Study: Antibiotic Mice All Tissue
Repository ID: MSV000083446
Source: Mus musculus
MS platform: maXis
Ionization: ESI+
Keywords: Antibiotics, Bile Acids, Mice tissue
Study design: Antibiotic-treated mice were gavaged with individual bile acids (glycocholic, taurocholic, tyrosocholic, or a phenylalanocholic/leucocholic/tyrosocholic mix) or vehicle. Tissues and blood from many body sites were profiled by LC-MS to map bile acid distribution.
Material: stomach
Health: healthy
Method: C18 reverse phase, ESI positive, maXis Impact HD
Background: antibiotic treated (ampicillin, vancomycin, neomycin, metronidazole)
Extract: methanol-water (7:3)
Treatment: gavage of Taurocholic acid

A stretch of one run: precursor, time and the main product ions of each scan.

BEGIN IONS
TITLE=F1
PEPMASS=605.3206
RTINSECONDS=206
86.0963 36
110.0710 117
129.1036 31
147.0776 45
156.0757 466
157.0781 57
169.0979 51
185.1631 639
186.1661 62
187.1419 159
201.1220 39
213.1586 289
214.1575 40
215.1372 162
217.1178 187
218.1223 31
244.1281 999
245.1316 155
255.1420 87
296.1938 57
314.2048 128
320.1609 121
391.1948 266
392.1985 52
423.2349 121
433.1903 49
459.2189 31
605.3234 120
END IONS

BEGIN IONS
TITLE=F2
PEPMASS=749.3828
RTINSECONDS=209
129.1038 111
141.1008 164
157.0958 109
166.0877 119
169.0962 384
185.0906 120
199.1448 142
226.1152 107
228.1343 170
256.1263 110
267.1295 302
270.1428 187
282.1828 331
297.1574 154
300.1907 189
315.1639 189
350.1688 807
351.1747 200
357.1751 109
381.2479 177
417.2103 143
435.2229 999
436.2248 208
483.2527 163
522.2513 211
523.2684 102
584.2983 173
749.3800 403
END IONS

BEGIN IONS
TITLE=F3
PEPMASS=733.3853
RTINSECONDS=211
129.1020 214
141.1009 255
169.0971 567
183.1484 121
212.1030 209
237.1214 177
240.1020 136
240.1337 425
241.1400 140
258.1451 162
266.1131 142
283.1400 155
311.1696 266
329.1858 252
354.1735 147
357.2112 257
384.1932 140
405.2130 999
406.2168 199
426.2336 169
492.2418 142
497.2678 196
519.2515 132
520.2630 124
550.2968 120
568.3029 239
569.3069 123
733.3863 181
END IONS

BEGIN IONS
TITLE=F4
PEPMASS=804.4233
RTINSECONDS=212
141.1014 74
201.1201 71
212.1043 109
215.1373 138
219.1140 132
226.1166 85
233.1481 156
242.1432 73
243.1551 84
257.1237 135
270.1464 276
283.1430 89
290.1557 145
359.1670 76
376.1960 90
383.2273 194
401.2400 999
402.2376 192
404.1919 241
405.1909 127
456.2255 73
484.2252 135
501.2388 76
515.2748 81
555.2480 132
572.2706 146
673.3392 87
674.3321 76
END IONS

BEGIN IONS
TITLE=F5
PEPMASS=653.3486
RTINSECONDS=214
86.0981 246
104.0528 149
131.1165 283
133.0603 92
147.0779 215
157.0948 123
159.1110 149
183.1490 116
187.1026 147
208.1003 138
211.1457 88
213.1534 92
214.1584 95
216.0974 119
217.1335 90
225.1211 204
226.1238 108
227.1077 101
229.1203 162
229.1540 187
242.1491 999
243.1512 165
260.1256 90
287.1062 90
298.1695 90
313.1831 108
329.1812 260
358.2053 147
END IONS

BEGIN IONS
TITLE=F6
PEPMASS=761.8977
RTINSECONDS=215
129.1015 125
147.0768 131
185.1647 70
213.1638 140
226.1198 177
242.1510 87
244.1259 88
246.1474 104
261.1010 72
287.1697 72
297.1507 89
315.1685 181
316.1705 106
340.1613 160
372.1870 93
397.2508 85
401.2296 72
420.1947 74
452.2886 122
469.3135 205
471.2042 116
471.2562 999
472.2573 118
477.2202 222
545.2505 72
622.3138 70
646.3475 486
758.4404 72
END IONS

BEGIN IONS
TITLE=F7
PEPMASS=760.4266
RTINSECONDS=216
101.0706 30
171.1124 30
185.1308 26
187.1096 28
201.1182 25
226.1195 149
246.1422 85
312.1663 49
315.1644 39
340.1609 90
341.1421 91
374.2090 28
397.2362 39
420.2119 28
427.2112 34
452.2879 94
453.2415 27
453.2847 30
454.2273 59
469.3117 82
470.3097 38
471.2553 999
472.1946 33
472.2560 247
473.2675 40
581.2892 35
646.3507 42
760.4252 42
END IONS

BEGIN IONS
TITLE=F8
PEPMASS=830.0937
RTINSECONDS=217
147.0806 54
183.1494 55
204.0871 52
211.1389 95
215.1408 104
229.1588 65
272.1258 72
307.1244 211
324.2307 47
339.2029 47
399.1619 50
399.2597 999
400.2642 204
435.1877 410
436.1837 61
485.2574 60
527.3217 248
611.3599 48
617.3286 77
630.3546 68
645.3195 152
667.3403 48
758.4092 381
759.4219 127
760.3901 50
827.4282 90
827.4943 56
828.4145 102
END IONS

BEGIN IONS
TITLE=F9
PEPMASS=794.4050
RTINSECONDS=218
136.0732 48
183.1490 34
185.1645 41
187.1454 103
201.1228 50
211.1448 62
212.1412 36
213.1620 41
215.1394 80
235.1369 30
240.1359 44
244.1311 27
256.1644 55
261.1217 30
262.1242 29
300.1870 72
338.1910 30
345.1434 40
353.2246 40
358.1732 46
362.2135 29
431.1938 29
442.2045 58
539.2509 999
540.2540 309
541.2642 50
652.3435 30
794.4159 39
END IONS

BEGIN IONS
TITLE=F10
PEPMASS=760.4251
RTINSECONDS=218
115.0879 93
136.0747 59
145.0575 78
147.0782 66
198.1220 72
201.1195 95
226.1146 169
227.1073 66
228.1348 114
229.1242 83
245.1878 59
246.1420 193
279.1334 999
280.1455 60
340.1594 98
341.1474 116
357.2030 67
397.2537 66
408.1777 70
452.2852 95
454.2224 121
469.3222 104
471.2574 837
472.2594 150
583.8294 59
629.2703 63
758.3724 159
760.4181 121
END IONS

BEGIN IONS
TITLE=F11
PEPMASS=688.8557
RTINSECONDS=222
120.0820 69
136.0791 73
182.0788 94
199.1047 152
201.1205 67
211.1415 71
270.1382 71
283.1253 70
357.1736 97
358.1788 70
362.1714 101
375.1872 95
380.1808 999
381.1816 198
413.2783 179
441.2080 71
451.2160 210
455.2559 78
554.2881 88
604.2695 104
622.2811 408
623.2905 95
624.2878 69
638.3390 75
656.3513 136
657.3630 70
685.3775 80
686.3953 77
END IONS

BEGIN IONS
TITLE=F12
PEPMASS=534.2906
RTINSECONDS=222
86.0961 138
120.0787 152
129.1020 461
136.0745 225
143.1168 136
157.0967 273
158.0931 123
167.0817 216
169.0946 476
172.1102 114
173.1290 451
175.1138 141
185.0933 508
185.1655 293
187.1067 996
197.1265 111
201.1233 241
212.0987 135
215.1013 999
215.1384 234
216.1003 129
227.1048 136
280.1663 142
310.1754 111
417.2415 165
420.7297 108
484.2557 170
489.2779 125
END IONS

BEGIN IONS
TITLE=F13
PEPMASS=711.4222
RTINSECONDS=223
136.0758 55
183.1519 129
187.1100 89
211.1453 259
212.1059 61
215.1394 55
226.1198 84
242.1548 63
300.1937 999
301.1968 202
325.1862 82
347.1392 553
348.1393 178
349.1339 79
380.1821 68
414.2401 267
415.2373 56
435.2386 90
470.2991 158
471.2981 63
494.2078 115
495.2096 56
527.3176 52
561.8301 159
563.3019 56
610.3619 73
708.3508 114
711.4299 193
END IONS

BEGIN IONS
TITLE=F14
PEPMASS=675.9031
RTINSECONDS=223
129.1035 29
136.0771 64
156.0758 59
159.0915 49
170.0643 30
183.1518 28
204.1156 40
207.1134 36
212.1065 59
228.1334 44
229.1565 999
230.1591 114
242.1474 46
256.1522 27
287.1488 49
298.1230 35
309.1459 37
315.1467 132
316.1525 41
326.1772 29
343.2012 211
344.2046 46
428.2307 36
448.7682 26
449.2450 25
561.8322 38
562.3320 25
675.9000 53
END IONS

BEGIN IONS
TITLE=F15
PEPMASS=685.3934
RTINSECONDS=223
84.0464 195
110.0728 183
120.0825 195
129.1041 522
147.0814 180
183.1499 548
185.1313 265
187.1103 301
201.1266 260
211.1454 999
217.1339 225
244.0898 236
255.1130 358
273.1174 475
282.1847 252
283.1835 184
325.1872 235
327.1335 252
360.1615 215
370.1742 602
413.2780 889
414.2833 239
455.2642 248
483.2606 400
505.2487 372
537.2698 254
554.3007 344
685.3864 246
END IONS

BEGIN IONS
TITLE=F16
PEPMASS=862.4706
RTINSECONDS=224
169.0984 68
226.1222 101
242.1521 99
256.1340 67
267.1363 181
270.1469 149
274.1462 47
311.1773 96
313.2247 88
315.1694 50
341.2187 79
357.1786 141
400.2596 109
410.2436 71
417.2145 175
428.2546 104
435.2261 999
436.2292 249
437.2245 47
504.2507 79
513.2729 62
521.2386 113
522.2578 402
523.2621 163
596.3386 110
598.3427 49
697.3921 108
862.4766 687
END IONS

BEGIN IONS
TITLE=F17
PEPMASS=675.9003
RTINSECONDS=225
101.0730 94
110.0727 147
116.0747 68
120.0797 103
129.0668 108
136.0762 124
159.0935 120
181.1043 85
183.1519 89
207.1139 67
213.1587 78
216.0974 88
225.1023 88
229.1574 999
230.1580 86
235.0960 68
240.1041 81
242.1504 129
263.1390 74
314.1902 73
315.1413 119
343.2036 194
359.2033 78
435.2242 74
444.2404 68
449.2542 101
478.2295 77
674.3297 97
END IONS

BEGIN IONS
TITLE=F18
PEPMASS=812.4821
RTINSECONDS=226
84.0462 49
101.0684 50
115.0835 58
147.0743 54
187.1438 60
197.1294 57
198.1246 104
226.1176 672
227.1055 60
227.1217 85
242.1442 58
243.1453 54
325.1826 126
337.1458 136
339.2021 414
343.1989 55
369.1967 69
450.2291 58
453.2639 72
470.2917 999
471.2989 295
472.3013 59
568.3151 94
580.3427 71
598.3484 91
681.3865 162
682.3992 69
812.4869 252
END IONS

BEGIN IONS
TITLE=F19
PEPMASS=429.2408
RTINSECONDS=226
86.0956 167
110.0698 111
112.0858 104
120.0796 336
129.1034 312
136.0746 214
157.0939 113
173.1245 103
183.1553 89
185.1158 89
185.1557 115
187.1061 999
188.1038 164
195.1110 139
197.1271 116
211.1332 125
216.1199 210
227.1774 83
233.0869 85
233.1254 257
235.1060 90
243.1621 104
261.1197 196
267.1378 115
294.1823 126
308.1979 114
358.1710 196
374.1732 96
END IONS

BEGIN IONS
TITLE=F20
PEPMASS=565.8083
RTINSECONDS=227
102.0519 101
106.0499 98
120.0788 116
129.0995 174
130.1092 92
136.0751 260
169.0957 100
175.0685 193
183.1508 149
184.1515 104
185.0926 97
185.1608 138
187.1089 177
193.0807 999
201.1239 221
211.1400 104
213.1597 115
215.1360 91
229.1547 215
256.1323 122
261.1263 94
308.2014 115
355.1891 94
358.1783 114
460.2474 97
471.2652 190
541.2639 105
558.3030 104
END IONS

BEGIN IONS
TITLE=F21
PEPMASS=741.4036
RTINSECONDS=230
86.0944 159
101.0706 201
129.1049 104
130.0490 208
136.0730 118
147.0764 999
148.0743 117
183.1484 207
185.1631 182
199.1095 163
211.1461 394
213.1620 159
229.1510 145
246.1436 478
247.1401 127
263.1410 170
310.2148 164
312.2335 138
355.1538 123
384.1753 101
456.2764 601
505.2393 110
509.3227 155
548.3206 134
551.3674 217
552.3595 115
569.2686 104
582.2853 207
END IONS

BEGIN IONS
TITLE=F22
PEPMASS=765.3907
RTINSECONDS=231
183.1545 79
187.1454 65
209.0866 60
217.0835 79
217.1349 115
226.1165 80
233.1627 73
244.0950 169
245.1282 172
246.1240 87
257.1246 59
261.1191 435
261.1606 73
298.1797 57
300.1898 131
325.1931 71
353.1751 85
359.1688 262
360.1652 108
377.1891 67
391.1583 60
407.1924 115
460.2128 82
488.2043 108
505.2375 999
506.2430 313
507.2351 61
507.2650 63
END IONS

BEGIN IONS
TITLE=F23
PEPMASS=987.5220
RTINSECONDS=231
101.0666 24
147.0773 195
246.1456 75
310.2164 30
353.1862 26
354.1779 26
359.1736 28
456.2830 266
457.2859 36
465.2801 21
483.2960 25
490.1438 21
505.1635 21
505.2379 367
506.2514 126
507.2586 26
551.3651 48
587.3622 21
603.3390 22
622.0297 24
776.4659 22
826.3945 21
841.4315 21
939.5175 23
969.5035 30
970.5247 21
984.4327 24
987.5223 999
END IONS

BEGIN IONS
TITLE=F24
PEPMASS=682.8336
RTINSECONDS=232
84.0436 121
120.0791 234
129.1012 119
136.0744 133
147.0761 177
197.1280 160
216.1028 122
226.1184 126
228.1352 155
229.1506 356
240.0960 133
242.1450 137
244.0943 173
257.1234 211
261.1206 459
300.1946 186
326.1740 116
344.1600 157
359.1715 375
368.1555 125
487.2330 117
488.2131 222
505.2380 999
506.2332 308
507.2485 120
600.2851 131
618.3171 212
619.3243 136
END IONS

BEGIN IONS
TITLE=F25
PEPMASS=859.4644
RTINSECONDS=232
136.0771 54
171.1487 33
183.1494 65
211.1423 47
217.1321 41
227.1254 29
242.1473 66
244.0924 53
247.1362 40
261.1190 188
355.2371 94
356.2361 35
359.1742 167
360.1571 52
377.1788 31
452.2768 28
472.2519 30
488.2077 119
489.2199 41
505.2416 999
506.2439 232
507.2463 50
618.3141 35
619.3291 45
841.4658 55
842.4547 40
850.4112 37
859.4734 263
END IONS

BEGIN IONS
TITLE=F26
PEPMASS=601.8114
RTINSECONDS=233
86.0962 47
120.0797 46
126.0561 58
129.1011 57
159.1143 79
183.1489 415
184.1521 52
187.1047 39
211.1431 681
212.1455 85
217.1342 174
233.1245 98
245.1292 221
246.1294 50
261.1231 150
280.1277 117
295.1642 75
308.1974 125
358.1830 50
360.1574 42
377.1807 808
378.1830 112
392.2185 310
393.2182 74
471.2560 97
489.2693 999
490.2710 309
491.2719 63
END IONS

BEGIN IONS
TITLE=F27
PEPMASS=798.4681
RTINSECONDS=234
183.1479 114
185.1271 127
211.1421 277
263.1389 67
282.1819 230
368.1944 104
384.2212 71
386.2013 227
395.2602 84
412.2189 97
413.2750 999
414.2777 205
465.2430 67
466.2263 218
483.2549 259
484.2534 65
527.3201 62
568.3393 81
578.3267 110
579.3071 181
596.3377 263
597.3375 90
649.3636 81
650.3549 119
667.3734 311
668.3787 138
780.4698 72
798.4688 831
END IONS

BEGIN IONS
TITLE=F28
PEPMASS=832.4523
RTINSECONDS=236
110.0701 80
120.0863 79
159.0913 60
177.0529 82
183.1462 99
187.1060 97
214.1507 83
217.1335 111
226.1217 94
229.1493 81
234.1052 135
235.1173 55
242.1484 184
243.1558 59
245.1265 110
332.1594 177
333.1548 78
355.2334 149
356.2415 92
381.1782 69
452.2831 62
478.2295 999
479.2287 319
579.2807 60
591.3110 113
676.3828 62
814.4565 71
832.4564 340
END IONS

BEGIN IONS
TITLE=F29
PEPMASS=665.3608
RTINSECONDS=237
130.0484 52
147.0759 186
217.0820 49
217.1317 93
234.1076 490
235.1103 58
242.1492 83
245.1267 134
257.1260 49
332.1597 130
353.1812 36
368.1563 39
370.2092 85
381.1768 48
385.1837 66
460.2161 72
461.2136 36
466.2680 32
478.2280 999
479.2310 257
480.2374 39
481.2370 44
498.2660 89
591.3103 161
592.3154 53
609.2983 30
611.3464 32
626.3220 73
END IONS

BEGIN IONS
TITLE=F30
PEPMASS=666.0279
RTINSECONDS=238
129.1006 343
133.0593 97
147.0767 159
159.0897 219
166.0601 256
186.1215 165
209.1383 237
220.1067 217
232.1269 113
234.1089 476
235.1090 87
237.1338 999
238.1381 88
332.1618 89
350.2192 188
370.2161 83
372.2109 90
417.2422 225
451.2652 93
456.2813 107
460.2120 115
478.2290 895
479.2296 344
591.3083 109
603.3231 254
622.0303 84
626.3156 95
666.0285 128
END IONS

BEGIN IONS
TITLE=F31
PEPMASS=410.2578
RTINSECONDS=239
110.0710 978
120.0792 580
136.0763 479
137.0762 112
141.0643 222
146.1165 174
152.1093 152
156.0786 136
159.0906 166
166.0597 122
183.1486 377
196.1422 844
197.1271 827
198.1286 260
211.1451 459
214.1541 611
215.1578 160
217.1339 180
219.1493 415
223.1542 163
224.1429 135
235.1399 400
237.1026 121
237.1340 174
251.1454 135
269.1610 999
270.1644 204
368.2215 170
END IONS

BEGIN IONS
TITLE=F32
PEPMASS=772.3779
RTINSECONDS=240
120.0786 382
201.1208 128
203.1052 105
207.0755 119
211.1400 105
227.1033 102
259.0811 113
261.1551 116
263.1371 241
279.1300 119
300.1501 121
303.1444 128
328.2213 999
332.1595 139
377.1818 211
400.1942 326
442.2614 203
443.2690 113
446.2039 300
447.2104 139
448.2141 114
452.2301 111
490.4799 112
505.2235 122
573.3184 112
642.3193 250
756.3975 114
772.3839 709
END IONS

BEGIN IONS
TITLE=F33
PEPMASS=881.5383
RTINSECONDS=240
101.0706 109
186.1221 166
199.1057 105
214.1131 99
215.1350 155
226.1175 235
242.1482 315
257.1195 142
300.1912 279
341.2144 420
342.2024 110
353.1723 126
370.2079 730
398.1851 104
399.2573 318
452.2547 110
454.2847 107
455.2923 189
469.2735 290
483.2925 489
484.2947 206
505.2383 138
537.3503 101
554.3590 181
582.2971 103
582.3610 999
583.3555 344
881.5259 237
END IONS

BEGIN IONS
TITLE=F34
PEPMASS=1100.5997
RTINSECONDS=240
207.0660 30
212.0500 23
242.1476 64
354.1855 28
355.2308 33
359.1720 38
370.2087 33
372.1891 38
470.2335 23
483.2882 55
484.2920 47
492.2499 24
505.2362 999
506.2336 228
507.2315 49
568.3767 30
596.3743 251
597.3708 73
598.3084 31
598.3771 27
618.3115 40
641.3378 24
705.3751 29
731.3990 22
859.4667 28
954.5306 27
1084.6267 25
1100.5957 317
END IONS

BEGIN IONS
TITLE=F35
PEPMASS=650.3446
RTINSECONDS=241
129.1016 70
159.0830 65
187.0700 325
201.1219 90
229.1111 56
244.0952 88
245.0749 116
245.1830 106
263.1360 60
288.1157 65
316.0536 59
316.1125 999
317.1114 123
369.1839 59
387.1845 88
388.1837 62
415.1830 177
416.1938 57
454.1900 69
458.3035 251
459.2962 86
505.2318 80
528.2593 64
529.2566 57
571.3837 82
642.4319 104
643.4279 61
650.3371 62
END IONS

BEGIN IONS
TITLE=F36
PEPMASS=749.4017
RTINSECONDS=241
84.0439 26
86.0959 51
120.0813 24
187.1053 999
188.1090 83
213.1232 32
215.1335 25
217.1319 24
229.1226 27
242.1501 39
300.1884 114
314.1449 29
329.1787 29
370.2063 32
443.2070 22
457.2398 64
458.2397 23
460.2210 38
481.2383 30
498.2613 25
515.2849 40
523.2568 34
573.2932 80
574.3055 29
626.3309 54
739.3994 155
740.4043 85
741.4066 27
END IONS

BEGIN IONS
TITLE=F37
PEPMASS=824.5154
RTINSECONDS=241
101.0700 65
129.1012 48
199.1791 79
205.0882 42
211.1443 53
213.1224 42
226.1169 454
227.1196 55
227.1693 75
257.1194 44
337.1496 114
339.1988 276
340.2043 45
354.1736 66
355.2363 154
356.2302 49
357.2077 65
448.1772 43
451.2363 55
452.2838 52
470.2917 999
471.2940 239
580.3326 49
581.3425 72
598.3401 97
693.4225 97
694.4201 65
824.5162 131
END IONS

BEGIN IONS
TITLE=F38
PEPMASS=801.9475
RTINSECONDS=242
147.0753 87
183.1473 84
185.1603 124
186.0738 99
203.0990 142
212.0927 126
213.1582 366
214.1587 96
226.1169 96
229.1049 102
279.1667 96
326.2386 262
340.1618 136
354.1722 144
372.1957 104
377.1699 110
439.2355 96
442.2023 118
546.2694 999
547.2725 325
548.2697 122
639.3300 158
683.3435 150
684.3485 155
784.3776 139
785.3746 163
798.4740 111
801.9587 119
END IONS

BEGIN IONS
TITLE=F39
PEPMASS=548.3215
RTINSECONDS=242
120.0794 44
129.1041 41
157.1298 37
183.1464 53
185.0911 72
185.1263 76
202.0810 53
211.1441 78
217.1337 41
229.1536 999
230.1574 125
242.1480 38
256.1650 33
261.1198 37
273.1188 41
280.1615 44
298.1734 84
316.1842 231
317.1862 38
320.1619 61
344.1555 46
412.2186 37
457.2374 121
458.2411 42
525.3007 33
526.3227 127
527.3218 67
542.3207 40
END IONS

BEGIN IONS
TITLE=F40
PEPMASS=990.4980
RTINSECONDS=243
159.0893 78
197.1223 78
219.1330 79
226.1146 158
243.1437 100
339.2061 83
343.1957 105
354.1740 326
372.1733 80
373.1868 102
377.1870 139
450.2348 93
456.2946 90
490.2689 102
501.2541 124
502.2490 133
586.3388 118
587.3347 91
597.2896 80
598.2997 94
614.3245 765
615.3324 379
616.3359 142
681.3998 99
794.4812 156
795.4631 85
988.5162 115
990.4975 999
END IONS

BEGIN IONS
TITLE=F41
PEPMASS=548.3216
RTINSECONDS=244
86.0920 186
101.0689 80
110.0735 81
129.1020 225
159.0896 98
185.0919 84
185.1248 103
201.1216 117
202.0853 104
213.0791 79
217.1210 104
229.1155 90
229.1536 999
230.1577 116
245.1310 84
247.1402 85
260.1929 137
263.1375 277
279.1319 114
280.1306 96
280.1612 94
298.1673 174
316.1827 158
320.1564 181
377.1718 81
457.2393 218
525.3038 92
526.3210 92
END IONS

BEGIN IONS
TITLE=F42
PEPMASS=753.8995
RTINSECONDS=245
130.0485 110
136.0749 260
147.0770 313
212.0976 84
217.1307 93
226.1165 104
245.1285 127
257.1264 227
258.1046 204
261.1678 82
275.1333 526
276.1389 92
292.1236 134
325.1859 87
328.2227 199
330.1985 83
392.1815 113
393.1296 82
428.2463 98
438.1947 255
439.2013 92
442.2627 175
536.2455 180
599.3130 139
682.3203 999
683.3236 390
712.3957 240
713.3940 115
END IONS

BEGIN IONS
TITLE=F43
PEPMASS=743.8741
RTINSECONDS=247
147.0739 61
217.1308 108
242.1537 202
243.1094 303
243.1349 166
244.1066 71
245.1262 63
260.1581 267
300.1927 73
339.1655 111
357.1730 143
359.1784 82
374.2006 306
376.1977 78
392.1709 88
421.2230 71
487.2217 204
488.2328 93
521.2662 59
601.2927 177
602.3044 88
609.2695 73
618.3246 999
619.3210 415
620.3282 139
678.8322 97
740.4304 58
743.8672 164
END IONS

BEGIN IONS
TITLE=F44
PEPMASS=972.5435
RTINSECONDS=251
217.1323 34
226.1161 34
245.1251 32
246.1418 32
257.1218 51
344.1955 99
353.1794 110
354.1781 58
370.2047 161
371.2112 44
455.2917 40
465.2784 67
466.2676 73
483.2892 297
484.2917 75
490.2627 999
491.2660 269
492.2679 64
603.3495 60
712.3954 32
716.4288 31
727.4036 34
809.4543 34
826.4793 113
827.4836 48
954.5308 47
955.5391 37
972.5453 416
END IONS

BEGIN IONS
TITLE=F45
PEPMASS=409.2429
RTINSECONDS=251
86.0944 130
120.0795 228
130.0481 383
142.0694 88
145.0255 259
147.0417 220
147.0741 343
177.0212 86
177.0530 999
178.0550 132
183.1470 191
187.0862 121
199.0724 87
199.1784 510
211.1446 283
216.1037 94
217.0794 197
217.1309 649
227.1748 457
228.1755 87
234.1034 223
235.1000 189
235.1429 502
245.1245 225
265.1488 179
304.1664 87
314.1473 150
332.1595 165
END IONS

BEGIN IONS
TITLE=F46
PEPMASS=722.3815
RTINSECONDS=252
169.1337 42
189.1200 59
216.0968 81
217.1315 43
243.1116 72
245.1248 92
257.1222 115
260.1565 73
298.1404 43
344.1573 76
359.1693 168
374.1991 140
376.1978 84
385.1804 59
472.2159 80
481.2364 43
487.2249 238
488.2275 113
600.2725 130
601.2928 145
618.3201 999
619.3276 317
620.3239 93
695.3395 50
696.3336 45
713.3538 214
714.3596 118
715.3784 52
END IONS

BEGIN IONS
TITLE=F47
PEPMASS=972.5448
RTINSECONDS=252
204.0872 64
226.1176 99
240.0941 77
242.1471 92
244.1284 71
245.1272 156
257.1204 131
344.1924 171
345.2037 67
353.1818 170
354.1726 83
370.2071 111
373.1849 101
411.1897 80
465.2807 176
466.2615 119
469.2811 79
483.2915 193
484.2988 91
490.2644 999
491.2691 372
581.2966 79
809.4600 66
810.4572 80
826.4813 148
827.4848 69
970.5660 81
972.5497 449
END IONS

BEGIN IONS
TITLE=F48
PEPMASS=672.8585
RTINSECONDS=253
86.0939 153
120.0825 145
129.1013 242
147.0733 227
159.1100 115
185.0937 142
193.0785 215
201.1232 293
211.1434 338
214.1572 122
217.1299 103
227.0952 127
234.1095 349
298.1747 395
299.1818 175
301.1578 147
314.2015 130
376.2231 999
377.2266 373
400.1827 107
463.2585 312
464.2630 113
478.2243 440
479.2338 105
480.3113 135
508.3110 183
509.3249 113
520.2541 120
END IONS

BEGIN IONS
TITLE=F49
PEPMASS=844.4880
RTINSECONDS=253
101.0711 69
120.0786 92
136.0744 75
207.0625 73
211.1446 69
217.1319 276
226.1126 82
227.1822 86
243.1088 107
245.1269 227
261.1575 103
344.1949 126
355.2314 145
357.1785 123
359.1703 335
370.2102 95
374.2016 153
487.2259 198
488.2260 83
490.2665 420
491.2677 118
505.2410 116
521.2657 92
601.2961 106
618.3254 999
619.3245 349
620.3345 75
844.4908 242
END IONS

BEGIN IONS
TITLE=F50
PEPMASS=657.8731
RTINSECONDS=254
120.0779 144
129.1009 124
130.0463 91
147.0746 221
185.1601 99
187.1063 133
189.0827 96
201.1272 99
213.1571 91
215.1404 154
216.0970 92
217.0798 111
217.1365 114
226.1523 96
227.1719 138
229.1596 93
234.1078 512
235.1141 158
242.1497 127
245.1150 102
332.1626 100
370.2109 162
478.2289 999
479.2352 380
498.2691 87
591.3074 214
592.3162 104
611.3595 152
END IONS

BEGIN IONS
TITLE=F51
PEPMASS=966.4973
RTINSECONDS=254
186.0813 85
207.0614 86
217.1390 85
226.1175 185
242.1537 155
243.1453 87
260.1524 83
273.1165 72
300.0935 71
339.1945 101
341.1765 84
352.1070 115
354.1794 190
355.2287 89
358.2096 76
407.1903 999
408.1888 188
441.2061 233
442.2141 101
451.2255 104
463.1821 102
483.2942 98
484.3033 103
618.3240 90
632.3112 176
727.4097 81
728.3950 101
952.5180 87
END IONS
